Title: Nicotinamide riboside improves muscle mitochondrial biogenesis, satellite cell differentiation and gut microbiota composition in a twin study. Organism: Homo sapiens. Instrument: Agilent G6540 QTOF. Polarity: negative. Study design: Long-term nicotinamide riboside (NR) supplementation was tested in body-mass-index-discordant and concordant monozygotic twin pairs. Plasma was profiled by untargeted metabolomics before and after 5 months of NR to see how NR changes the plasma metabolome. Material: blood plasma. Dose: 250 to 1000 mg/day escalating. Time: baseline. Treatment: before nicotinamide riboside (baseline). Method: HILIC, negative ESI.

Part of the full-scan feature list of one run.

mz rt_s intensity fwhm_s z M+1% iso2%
478.995 348 1.0e3 14 - - -
657.000 348 1.0e3 39 - - -
588.992 348 1.0e3 24 - - -
436.990 348 1.4e3 7 - - -
448.997 348 1.3e3 10 - - -
482.995 348 1.3e3 30 - - -
420.999 348 1.2e3 4 - - -
620.997 348 1.2e3 65 - - -
594.994 348 1.2e3 12 - - -
640.998 348 1.2e3 37 - - -
757.003 348 1.2e3 38 - - -
602.997 348 1.2e3 29 - - -
412.987 348 1.1e3 6 - - -
606.999 348 1.1e3 15 - - -
556.986 348 1.1e3 6 - - -
684.998 348 1.1e3 28 - - -
406.997 349 1.4e3 12 - - -
432.994 349 1.4e3 12 - - -
388.993 349 1.3e3 9 - - -
226.993 349 1.3e3 11 - - -
473.001 349 1.2e3 4 - - -
569.003 349 1.1e3 4 - - -
556.997 349 1.1e3 17 - - -
404.993 350 1.6e3 17 - - -
672.995 350 1.1e3 30 - - -
338.997 350 1.4e3 6 - - -
320.996 350 1.2e3 39 - - -
694.996 350 1.2e3 20 - - -
354.997 350 1.1e3 4 - - -
791.000 350 1.0e3 18 - - -
322.992 351 1.1e3 12 - - -
380.996 351 1.1e3 7 - - -
426.991 351 1.4e3 15 - - -
516.995 352 1.3e3 15 - - -
382.999 352 1.2e3 12 - - -
496.994 352 1.2e3 21 - - -
562.996 352 1.1e3 31 - - -
280.989 352 1.0e3 4 - - -
312.987 353 1.1e3 21 - - -
625.000 353 1.1e3 21 - - -
844.995 353 1.0e3 18 - - -
466.993 353 1.3e3 23 - - -
460.992 353 1.1e3 9 - - -
512.996 353 1.1e3 20 - - -
770.995 353 1.0e3 7 - - -
614.995 355 1.4e3 23 - - -
458.992 355 1.4e3 29 - - -
610.997 355 1.3e3 15 - - -
388.991 355 1.1e3 5 - - -
696.999 355 1.1e3 46 - - -
400.998 355 1.3e3 9 - - -
452.993 355 1.3e3 20 - - -
683.002 355 1.2e3 71 - - -
537.000 355 1.2e3 6 - - -
554.999 355 1.2e3 13 - - -
506.996 355 1.2e3 22 - - -
584.992 355 1.2e3 8 - - -
470.992 355 1.1e3 12 - - -
386.998 355 1.1e3 3 - - -
458.988 355 1.1e3 5 - - -
202.997 355 1.1e3 15 - - -
638.999 355 1.1e3 61 - - -
775.001 355 1.0e3 15 - - -
336.992 356 1.4e3 17 - - -
252.991 356 1.2e3 10 - - -
546.998 356 1.1e3 42 - - -
480.988 356 1.1e3 4 - - -
823.001 356 1.1e3 19 - - -
410.995 356 1.1e3 10 - - -
605.003 356 1.1e3 12 - - -
428.993 356 1.1e3 11 - - -
286.992 356 1.0e3 8 - - -
344.984 356 1.4e3 4 - - -
340.996 356 1.4e3 33 - - -
530.994 356 1.3e3 8 - - -
226.993 356 1.2e3 6 - - -
405.000 356 1.1e3 6 - - -
362.995 356 1.1e3 9 - - -
474.994 356 1.1e3 17 - - -
687.000 356 1.0e3 45 - - -
342.989 357 1.4e3 28 - - -
600.997 357 1.4e3 12 - - -
416.996 357 1.3e3 29 - - -
528.994 357 1.2e3 14 - - -
250.994 357 1.1e3 83 - - -
304.992 357 1.1e3 14 - - -
737.000 357 1.1e3 44 - - -
306.993 357 1.1e3 15 - - -
780.999 357 1.0e3 23 - - -
468.994 358 1.5e3 54 - - -
518.995 358 1.3e3 18 - - -
987.010 358 1.2e3 6 - - -
316.997 358 1.2e3 6 - - -
388.997 358 1.1e3 5 - - -
422.997 358 1.4e3 51 - - -
498.996 358 1.3e3 100 - - -
510.993 358 1.3e3 17 - - -
372.997 358 1.1e3 12 - - -
284.993 358 1.1e3 21 - - -
827.003 358 1.1e3 42 - - -
332.999 358 1.1e3 8 - - -
478.990 359 1.4e3 9 - - -
492.993 359 1.2e3 16 - - -
494.991 359 1.1e3 39 - - -
656.994 359 1.1e3 6 - - -
795.008 359 1.0e3 13 - - -
739.001 360 1.1e3 15 - - -
590.995 361 1.3e3 23 - - -
599.000 361 1.2e3 17 - - -
344.989 361 1.3e3 9 - - -
314.992 361 1.3e3 12 - - -
556.996 361 1.3e3 37 - - -
629.003 361 1.2e3 21 - - -
661.003 361 1.2e3 8 - - -
522.998 362 1.4e3 15 - - -
312.994 362 1.2e3 21 - - -
596.998 362 1.1e3 31 - - -
542.993 362 1.1e3 17 - - -
402.992 362 1.1e3 4 - - -
515.001 362 1.1e3 10 - - -
454.996 362 1.4e3 15 - - -
472.996 362 1.3e3 20 - - -
368.991 363 1.4e3 12 - - -
432.995 363 1.4e3 19 - - -
622.997 363 1.2e3 41 - - -
710.997 363 1.2e3 5 - - -
288.994 363 1.2e3 7 - - -
655.001 363 1.2e3 25 - - -
394.986 363 1.1e3 16 - - -
681.003 363 1.1e3 41 - - -
286.988 363 1.1e3 10 - - -
538.998 363 1.1e3 6 - - -
502.988 363 1.0e3 7 - - -
450.994 364 1.3e3 10 - - -
414.993 364 1.3e3 10 - - -
134.865 364 1.3e3 39 - - -
314.988 364 1.2e3 4 - - -
258.998 364 1.2e3 10 - - -
520.996 364 1.1e3 31 - - -
412.991 364 1.0e3 12 - - -
578.992 364 1.0e3 9 - - -
442.996 364 1.1e3 27 - - -
562.992 364 1.1e3 11 - - -
292.991 364 1.1e3 9 - - -
490.994 365 1.4e3 50 - - -
438.996 365 1.2e3 32 - - -
460.997 365 1.1e3 23 - - -
741.004 366 1.1e3 21 - - -
218.989 366 1.4e3 3 - - -
392.989 366 1.3e3 7 - - -
636.998 367 1.3e3 37 - - -
320.997 367 1.1e3 9 - - -
330.989 367 1.0e3 11 - - -
314.991 367 1.6e3 32 - - -
396.996 367 1.1e3 7 - - -
563.000 368 1.1e3 14 - - -
291.006 368 1.0e3 5 - - -
532.995 369 1.4e3 17 - - -
424.989 369 1.3e3 21 - - -
584.994 369 1.1e3 23 - - -
601.001 369 1.1e3 11 - - -
370.993 369 1.1e3 24 - - -
364.992 369 1.1e3 9 - - -
694.995 369 1.1e3 32 - - -
534.996 369 1.3e3 61 - - -
650.994 369 1.2e3 23 - - -
510.995 369 1.2e3 46 - - -
466.998 369 1.1e3 7 - - -
496.996 369 1.1e3 34 - - -
426.988 370 1.4e3 12 - - -
582.992 370 1.2e3 28 - - -
464.996 370 1.2e3 13 - - -
538.999 370 1.1e3 8 - - -
396.989 370 1.1e3 7 - - -
609.001 370 1.0e3 13 - - -
829.000 370 1.0e3 26 - - -
666.998 370 1.1e3 97 - - -
278.991 370 1.0e3 15 - - -
306.995 371 1.7e3 13 - - -
732.992 371 1.1e3 4 - - -
362.990 371 1.1e3 15 - - -
574.995 371 1.1e3 12 - - -
552.995 371 1.1e3 18 - - -
354.996 371 1.1e3 10 - - -
470.997 372 1.4e3 21 - - -
698.999 372 1.0e3 63 - - -
513.001 372 1.0e3 9 - - -
318.987 372 1.6e3 38 - - -
280.984 372 1.2e3 5 - - -
412.994 372 1.2e3 12 - - -
505.003 372 1.2e3 6 - - -
388.994 373 1.3e3 23 - - -
450.992 373 1.3e3 30 - - -
529.000 373 1.1e3 17 - - -
508.992 373 1.1e3 18 - - -
318.990 373 1.1e3 4 - - -
580.997 374 1.3e3 17 - - -
394.989 374 1.1e3 5 - - -
294.987 375 1.5e3 21 - - -
338.994 375 1.4e3 103 - - -
414.996 375 1.2e3 12 - - -
226.994 375 1.2e3 12 - - -
488.998 375 1.1e3 4 - - -
458.995 375 1.1e3 15 - - -
657.000 375 1.0e3 28 - - -
448.997 375 1.4e3 14 - - -
466.993 375 1.3e3 45 - - -
420.994 375 1.3e3 43 - - -
402.994 375 1.3e3 5 - - -
514.997 375 1.2e3 15 - - -
464.998 375 1.2e3 16 - - -
492.999 375 1.2e3 4 - - -
292.987 375 1.1e3 14 - - -
378.995 375 1.1e3 16 - - -
677.001 375 1.1e3 20 - - -
442.991 375 1.0e3 7 - - -
356.995 376 1.4e3 7 - - -
484.992 376 1.4e3 38 - - -
315.039 376 1.4e3 4 - - -
472.994 376 1.3e3 7 - - -
258.995 376 1.3e3 7 - - -
486.996 376 1.3e3 24 - - -
127.051 376 1.3e3 2 - - -
560.994 376 1.2e3 35 - - -
482.994 376 1.2e3 3 - - -
778.992 376 1.2e3 6 - - -
362.993 376 1.1e3 9 - - -
698.991 376 1.1e3 11 - - -
240.991 376 1.1e3 24 - - -
494.991 376 1.1e3 19 - - -
446.994 376 1.1e3 37 - - -
390.997 377 1.7e3 23 - - -
294.984 377 1.5e3 5 - - -
203.019 377 1.4e3 4 - - -
466.999 377 1.4e3 4 - - -
452.995 377 1.4e3 54 - - -
615.000 377 1.4e3 21 - - -
406.993 377 1.3e3 21 - - -
302.990 377 1.2e3 34 - - -
274.993 377 1.2e3 12 - - -
316.995 377 1.2e3 15 - - -
392.989 377 1.2e3 4 - - -
380.997 377 1.2e3 9 - - -
674.996 377 1.2e3 15 - - -
679.002 377 1.1e3 56 - - -
630.999 377 1.1e3 39 - - -
396.995 377 1.1e3 5 - - -
332.995 377 1.1e3 20 - - -
426.997 377 1.1e3 6 - - -
536.997 377 1.0e3 35 - - -
687.001 377 1.4e3 40 - - -
434.993 377 1.4e3 7 - - -
520.995 377 1.2e3 16 - - -
564.999 377 1.2e3 42 - - -
727.000 377 1.2e3 43 - - -
304.988 377 1.1e3 5 - - -
722.995 377 1.1e3 7 - - -
320.992 377 1.1e3 10 - - -
522.996 378 1.2e3 13 - - -
436.990 378 1.2e3 7 - - -
462.995 378 1.1e3 64 - - -
618.999 378 1.1e3 28 - - -
718.999 378 1.1e3 46 - - -
542.999 378 1.1e3 20 - - -
628.998 378 1.1e3 17 - - -
208.984 378 1.1e3 6 - - -
568.997 378 1.3e3 30 - - -
386.992 378 1.3e3 36 - - -
262.993 378 1.3e3 22 - - -
256.988 378 1.2e3 28 - - -
640.998 378 1.2e3 64 - - -
518.990 378 1.1e3 10 - - -
766.998 378 1.0e3 8 - - -
299.919 379 1.3e3 20 - - -
530.996 379 1.3e3 24 - - -
492.993 379 1.1e3 13 - - -
701.001 379 1.0e3 117 - - -
578.998 379 1.0e3 17 - - -
368.989 380 1.4e3 35 - - -
388.997 380 1.1e3 6 - - -
596.995 380 1.1e3 4 - - -
442.995 380 1.0e3 12 - - -
586.999 380 1.3e3 73 - - -
672.998 380 1.2e3 59 - - -
458.992 380 1.2e3 27 - - -
626.997 380 1.2e3 29 - - -
499.002 380 1.1e3 4 - - -
550.997 380 1.1e3 18 - - -
480.993 381 1.4e3 4 - - -
489.001 381 1.2e3 4 - - -
558.998 381 1.1e3 34 - - -
478.990 381 1.3e3 17 - - -
733.000 381 1.2e3 10 - - -
548.990 381 1.0e3 5 - - -
424.992 381 1.0e3 22 - - -
374.990 383 1.7e3 26 - - -
394.992 383 1.0e3 3 - - -
226.996 383 1.5e3 8 - - -
334.992 383 1.3e3 33 - - -
400.994 383 1.3e3 29 - - -
713.997 383 1.1e3 11 - - -
502.996 383 1.1e3 10 - - -
291.084 384 1.4e3 6 - - -
402.992 384 1.1e3 7 - - -
348.991 384 1.1e3 6 - - -
598.997 384 1.0e3 15 - - -
711.989 384 1.6e3 12 - - -
1057.996 384 1.4e3 9 - - -
613.004 384 1.3e3 7 - - -
342.996 384 1.2e3 7 - - -
597.000 384 1.2e3 21 - - -
220.988 384 1.2e3 16 - - -
1056.998 384 1.1e3 11 - - -
436.995 384 1.1e3 15 - - -
1405.009 384 1.1e3 7 - - -
467.000 385 1.2e3 7 - - -
430.995 385 1.2e3 42 - - -
300.004 385 1.1e3 6 - - -
710.996 386 1.3e3 28 - - -
404.996 386 1.3e3 18 - - -
332.999 386 1.1e3 6 - - -
416.996 386 1.5e3 60 - - -
410.994 386 1.4e3 30 - - -
406.991 386 1.2e3 28 - - -
714.998 386 1.0e3 19 - - -
434.988 387 1.4e3 10 - - -
482.999 387 1.3e3 12 - - -
378.993 387 1.2e3 9 - - -
518.998 387 1.1e3 9 - - -
356.993 388 1.6e3 26 - - -
232.932 388 1.4e3 17 - - -
506.994 388 1.2e3 58 - - -
259.001 388 1.1e3 5 - - -
789.000 388 1.1e3 24 - - -
314.993 388 1.1e3 10 - - -
446.993 388 1.0e3 16 - - -
252.992 389 1.2e3 28 - - -
734.982 389 1.2e3 7 - - -
322.995 389 1.2e3 18 - - -
460.994 389 1.1e3 22 - - -
642.999 389 1.1e3 9 - - -
564.995 389 1.2e3 39 - - -
554.998 389 1.2e3 16 - - -
595.003 389 1.1e3 13 - - -
488.989 389 1.1e3 4 - - -
442.990 389 1.1e3 17 - - -
268.988 390 1.7e3 55 - - -
1080.988 390 1.0e3 12 - - -
146.046 391 1.4e3 2 - - -
549.000 391 1.4e3 9 - - -
476.991 391 1.1e3 13 - - -
284.997 391 1.0e3 28 - - -
552.997 391 1.4e3 13 - - -
368.995 391 1.3e3 5 - - -
628.999 391 1.0e3 19 - - -
731.000 391 1.0e3 18 - - -
670.998 391 1.0e3 11 - - -
218.989 392 1.5e3 94 - - -
454.997 392 1.4e3 55 - - -
340.999 392 1.4e3 27 - - -
398.996 392 1.3e3 9 - - -
470.996 392 1.4e3 24 - - -
546.999 392 1.3e3 10 - - -
346.990 392 1.2e3 9 - - -
296.997 392 1.2e3 51 - - -
538.994 392 1.2e3 23 - - -
562.993 392 1.1e3 20 - - -
384.989 393 1.3e3 10 - - -
352.990 393 1.2e3 8 - - -
444.988 393 1.1e3 21 - - -
516.995 394 1.4e3 46 - - -
372.997 394 1.2e3 28 - - -
412.994 394 1.1e3 31 - - -
188.983 394 1.0e3 23 - - -
408.993 394 1.5e3 89 - - -
663.001 394 1.0e3 26 - - -
502.995 395 1.2e3 22 - - -
580.997 395 1.2e3 17 - - -
402.995 395 1.1e3 13 - - -
360.991 395 1.1e3 7 - - -
734.995 395 1.0e3 8 - - -
298.997 395 1.0e3 4 - - -
332.994 395 1.6e3 12 - - -
518.992 395 1.2e3 9 - - -
472.994 396 1.3e3 23 - - -
354.997 396 1.3e3 8 - - -
468.997 396 1.1e3 13 - - -
240.992 396 1.1e3 8 - - -
813.003 396 1.1e3 67 - - -
328.987 396 1.0e3 6 - - -
376.991 397 1.6e3 44 - - -
294.985 397 1.5e3 26 - - -
438.996 397 1.4e3 31 - - -
480.989 397 1.2e3 15 - - -
280.986 397 1.2e3 18 - - -
320.995 397 1.1e3 20 - - -
508.990 398 1.2e3 12 - - -
408.989 398 1.2e3 7 - - -
608.997 398 1.1e3 18 - - -
570.999 398 1.1e3 26 - - -
